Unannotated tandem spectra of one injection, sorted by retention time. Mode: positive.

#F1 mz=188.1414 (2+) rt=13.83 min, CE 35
318.200|10
317.224|38
316.235|38
304.197|12
303.312|16
302.204|69
233.227|8
232.147|46
218.113|8
217.113|18
211.168|10
210.195|80
126.145|38
108.186|6
107.087|100
60.160|12
59.172|31
58.181|25

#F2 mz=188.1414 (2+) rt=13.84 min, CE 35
318.185|17
317.251|38
316.240|34
304.222|13
303.243|32
302.196|63
234.252|5
233.159|14
232.194|40
218.224|10
217.186|20
211.297|21
210.150|77
127.252|5
126.200|38
108.139|15
107.114|100
60.202|13
59.211|25
58.243|23

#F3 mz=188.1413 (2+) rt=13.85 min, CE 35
318.266|14
317.212|33
316.196|37
304.326|11
303.237|13
302.164|74
260.135|10
233.267|8
232.212|52
218.172|7
217.134|23
211.242|12
210.142|76
145.999|6
126.170|42
108.109|6
107.064|100
60.189|14
59.180|29
58.115|23

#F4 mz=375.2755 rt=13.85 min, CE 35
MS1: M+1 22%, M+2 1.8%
316.204|100
288.214|14
260.176|43

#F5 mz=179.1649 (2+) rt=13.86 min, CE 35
286.339|12
269.134|14
170.682|100
149.722|11

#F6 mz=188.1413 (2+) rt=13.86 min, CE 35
318.200|9
317.195|36
316.156|35
304.179|8
303.245|16
302.179|75
233.270|8
232.158|50
218.188|8
217.109|26
211.158|9
210.194|74
126.133|38
108.164|8
107.096|100
60.190|12
59.169|26
58.154|29

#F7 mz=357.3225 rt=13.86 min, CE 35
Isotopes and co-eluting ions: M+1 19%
298.227|100
281.268|6
269.196|54
241.209|86
227.151|4
212.270|6
211.141|5
210.099|10
182.089|9

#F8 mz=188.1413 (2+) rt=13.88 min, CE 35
318.259|7
317.192|27
316.210|32
304.245|12
303.212|15
302.238|79
274.259|5
260.150|4
233.251|8
232.121|44
218.192|5
217.159|20
211.274|8
210.131|76
168.091|4
146.045|10
126.110|39
108.078|7
107.125|100
60.188|14
59.139|29
58.196|23

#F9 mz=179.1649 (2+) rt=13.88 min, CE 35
286.250|13
269.139|14
170.677|100
149.730|9

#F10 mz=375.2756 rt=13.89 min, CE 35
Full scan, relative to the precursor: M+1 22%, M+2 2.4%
316.207|100
288.306|14
260.133|41

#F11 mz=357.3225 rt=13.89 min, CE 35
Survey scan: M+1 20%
298.240|100
281.211|6
269.166|55
241.215|93
227.092|5
212.244|6
211.158|6
210.182|7
182.140|10

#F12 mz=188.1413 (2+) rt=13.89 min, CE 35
318.252|9
317.182|29
316.249|36
304.337|10
303.221|11
302.218|72
260.175|6
233.196|6
232.103|44
218.083|8
217.180|21
211.320|8
210.179|78
126.148|39
108.149|4
107.089|100
60.252|12
59.172|25
58.155|26

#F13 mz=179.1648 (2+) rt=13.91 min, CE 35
286.267|12
269.109|14
170.798|100
149.795|12

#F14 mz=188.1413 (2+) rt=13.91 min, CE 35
318.273|7
317.230|29
316.238|40
304.297|6
303.314|5
302.178|76
274.231|5
260.226|4
232.172|47
218.182|6
217.174|23
211.295|6
210.160|70
126.147|34
107.086|100
60.153|11
59.194|24
58.202|23

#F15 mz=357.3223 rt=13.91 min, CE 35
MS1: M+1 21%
298.221|98
281.272|7
269.123|59
241.278|100
227.190|6
211.190|6
210.119|8
182.145|8

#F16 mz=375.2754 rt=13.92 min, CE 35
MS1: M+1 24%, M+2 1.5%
316.203|100
288.247|15
260.237|45

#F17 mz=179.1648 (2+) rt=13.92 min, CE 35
286.283|12
269.148|12
170.763|100
149.823|10

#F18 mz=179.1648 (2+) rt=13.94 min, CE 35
286.267|11
269.204|13
170.763|100
149.803|11

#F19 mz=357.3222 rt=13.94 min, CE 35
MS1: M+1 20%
298.218|87
281.322|7
269.117|56
241.238|100
227.230|4
210.164|7
182.067|8

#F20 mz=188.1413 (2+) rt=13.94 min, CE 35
318.318|8
317.230|29
316.177|42
304.197|6
303.274|9
302.177|68
260.244|4
232.137|48
218.106|4
217.114|24
210.200|81
126.155|34
107.089|100
60.212|12
59.178|23
58.182|20

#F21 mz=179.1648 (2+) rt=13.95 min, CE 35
286.279|10
269.134|13
170.788|100
149.785|10

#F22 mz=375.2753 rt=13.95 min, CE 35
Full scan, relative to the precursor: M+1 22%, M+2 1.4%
316.203|100
288.332|15
260.177|41

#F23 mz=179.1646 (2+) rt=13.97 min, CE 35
286.255|13
269.173|15
170.788|100
149.759|11

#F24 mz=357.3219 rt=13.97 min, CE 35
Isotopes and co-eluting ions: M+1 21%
298.236|97
281.201|6
269.157|60
241.242|100
227.167|4
212.262|6
211.185|5
210.094|9
182.137|8
114.153|23

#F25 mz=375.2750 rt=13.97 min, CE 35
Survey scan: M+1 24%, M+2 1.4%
316.150|100
288.270|15
260.166|43

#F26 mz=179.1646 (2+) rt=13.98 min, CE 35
286.284|10
269.142|13
170.786|100
149.739|9

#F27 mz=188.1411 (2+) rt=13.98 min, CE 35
318.266|5
317.193|27
316.268|40
304.388|8
303.230|8
302.232|67
274.204|4
233.145|6
232.170|45
218.187|8
217.103|24
211.202|5
210.127|77
146.930|5
126.145|36
107.088|100
60.189|11
59.150|21
58.149|23

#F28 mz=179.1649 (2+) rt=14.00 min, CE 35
286.314|13
269.189|16
170.775|100
149.771|12

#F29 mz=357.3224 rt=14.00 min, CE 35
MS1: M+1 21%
298.221|92
281.255|8
269.194|59
241.227|100
227.145|4
212.222|7
211.245|6
210.208|8
182.086|8

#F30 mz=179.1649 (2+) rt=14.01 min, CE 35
286.262|11
269.143|13
170.769|100
149.805|11

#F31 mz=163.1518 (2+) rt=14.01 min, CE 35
267.115|14
266.244|35
253.272|5
252.209|100
225.177|5
224.155|70
210.232|5
182.225|9
133.672|6
107.031|6
60.212|16
59.196|49
58.166|36

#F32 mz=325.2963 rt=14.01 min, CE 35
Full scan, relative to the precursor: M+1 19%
266.191|100
210.195|33

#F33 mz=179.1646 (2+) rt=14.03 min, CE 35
286.306|12
269.178|16
170.815|100
149.816|11

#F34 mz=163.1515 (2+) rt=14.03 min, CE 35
268.272|7
267.066|16
266.221|39
253.364|7
252.223|100
225.284|8
224.168|75
210.150|4
182.240|7
133.693|6
107.170|5
60.272|16
59.190|52
58.166|37

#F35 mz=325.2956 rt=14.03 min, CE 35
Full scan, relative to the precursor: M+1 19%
266.204|100
238.218|9
210.194|32

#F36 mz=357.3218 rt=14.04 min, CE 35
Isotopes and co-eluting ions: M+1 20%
298.188|99
281.230|8
269.137|59
241.249|100
227.083|5
211.235|6
210.095|8
182.101|10

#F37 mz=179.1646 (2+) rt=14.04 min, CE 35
286.280|10
269.144|13
170.764|100
149.780|9

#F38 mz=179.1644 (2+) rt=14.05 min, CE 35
286.292|12
269.145|16
170.745|100
149.758|12

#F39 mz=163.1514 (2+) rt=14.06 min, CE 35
268.330|4
267.157|12
266.220|33
252.214|100
224.209|72
210.232|5
182.204|9
133.763|5
60.181|20
59.179|52
58.192|36

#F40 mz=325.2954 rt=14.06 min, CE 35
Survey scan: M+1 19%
266.191|100
238.327|9
210.211|33

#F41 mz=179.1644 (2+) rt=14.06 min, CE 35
286.260|11
269.114|13
170.783|100
149.790|9

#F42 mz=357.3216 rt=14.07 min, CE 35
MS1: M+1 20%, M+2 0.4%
298.242|100
281.321|11
269.165|67
227.150|6
212.270|6
211.177|4
210.149|8
182.130|8
141.161|5

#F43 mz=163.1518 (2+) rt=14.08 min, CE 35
268.407|6
267.244|16
266.224|33
253.190|20
252.203|100
225.289|8
224.230|65
211.154|5
210.253|5
182.259|10
133.649|5
60.177|21
59.196|55
58.204|39

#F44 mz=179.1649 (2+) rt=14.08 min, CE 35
286.228|12
269.084|14
170.703|100
149.658|9

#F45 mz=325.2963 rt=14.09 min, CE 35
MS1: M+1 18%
266.163|100
238.257|10
210.189|33

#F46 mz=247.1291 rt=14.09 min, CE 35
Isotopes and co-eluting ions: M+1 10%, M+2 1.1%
230.112|42
229.159|9
184.092|6
118.131|100

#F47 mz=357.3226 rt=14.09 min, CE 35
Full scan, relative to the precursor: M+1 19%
298.226|76
281.230|7
269.152|53
241.215|100
227.264|4
212.250|5
210.098|6
182.149|7
114.147|20

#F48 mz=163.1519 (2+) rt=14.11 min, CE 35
268.257|7
267.246|16
266.239|33
253.229|14
252.188|100
225.249|11
224.202|66
210.295|4
182.254|8
133.678|4
107.176|6
60.185|20
59.157|61
58.175|39

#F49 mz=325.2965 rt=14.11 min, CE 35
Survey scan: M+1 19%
266.185|100
238.265|8
210.184|31

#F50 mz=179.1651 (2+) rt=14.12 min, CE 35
286.247|13
269.192|13
170.694|100
149.671|10

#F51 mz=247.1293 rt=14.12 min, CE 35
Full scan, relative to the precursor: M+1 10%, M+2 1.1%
230.140|37
229.202|11
184.105|7
118.095|100

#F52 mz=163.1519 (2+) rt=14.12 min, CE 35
268.209|7
267.189|15
266.245|32
253.197|16
252.188|100
225.212|9
224.206|67
210.217|7
182.325|8
133.775|5
107.134|5
60.190|22
59.219|57
58.162|39

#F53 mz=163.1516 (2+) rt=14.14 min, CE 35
268.254|6
267.196|20
266.218|32
253.218|14
252.201|100
225.217|9
224.224|74
210.208|5
182.237|9
133.854|6
107.054|10
60.214|21
59.171|54
58.181|41

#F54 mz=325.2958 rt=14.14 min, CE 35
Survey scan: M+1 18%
266.179|100
238.238|9
210.186|33

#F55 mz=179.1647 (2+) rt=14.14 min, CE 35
286.248|13
269.106|15
170.677|100
149.649|10

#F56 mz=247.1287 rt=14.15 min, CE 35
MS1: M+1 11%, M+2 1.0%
230.131|37
229.269|13
184.139|8
118.085|100

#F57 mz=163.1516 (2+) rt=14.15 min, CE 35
268.242|5
267.139|21
266.242|36
253.156|19
252.243|100
225.223|10
224.137|72
211.161|4
210.159|6
182.210|10
133.645|8
60.190|22
59.181|61
58.166|43

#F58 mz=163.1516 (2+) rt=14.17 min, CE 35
268.274|7
267.229|15
266.226|32
253.323|16
252.204|100
225.218|13
224.182|66
210.241|5
182.237|9
133.681|6
107.186|5
60.272|23
59.196|58
58.171|40

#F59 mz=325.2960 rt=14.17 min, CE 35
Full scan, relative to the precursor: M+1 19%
266.202|100
238.247|10
210.211|35

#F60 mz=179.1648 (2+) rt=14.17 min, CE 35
286.233|13
269.143|15
170.658|100
149.710|10

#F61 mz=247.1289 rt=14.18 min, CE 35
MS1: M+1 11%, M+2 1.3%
230.130|40
229.050|11
184.173|6
118.121|100

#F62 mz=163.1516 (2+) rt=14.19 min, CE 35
268.316|6
267.184|20
266.203|36
253.188|14
252.209|100
225.312|8
224.150|63
211.267|5
210.139|4
182.205|10
133.733|6
60.183|19
59.187|55
58.195|40

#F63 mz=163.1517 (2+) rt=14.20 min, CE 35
268.246|6
267.195|13
266.239|33
253.243|19
252.205|100
225.262|10
224.207|72
211.223|4
210.274|4
182.246|8
133.652|5
107.070|4
60.190|20
59.213|55
58.206|39

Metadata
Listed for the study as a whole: Physcomitrium patens, blank sample
Mass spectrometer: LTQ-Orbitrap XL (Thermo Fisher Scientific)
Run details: tissue: gametophore; strain: Gransden; treatment: 18O treatment; organism: Physcomitrium patens
Dataset: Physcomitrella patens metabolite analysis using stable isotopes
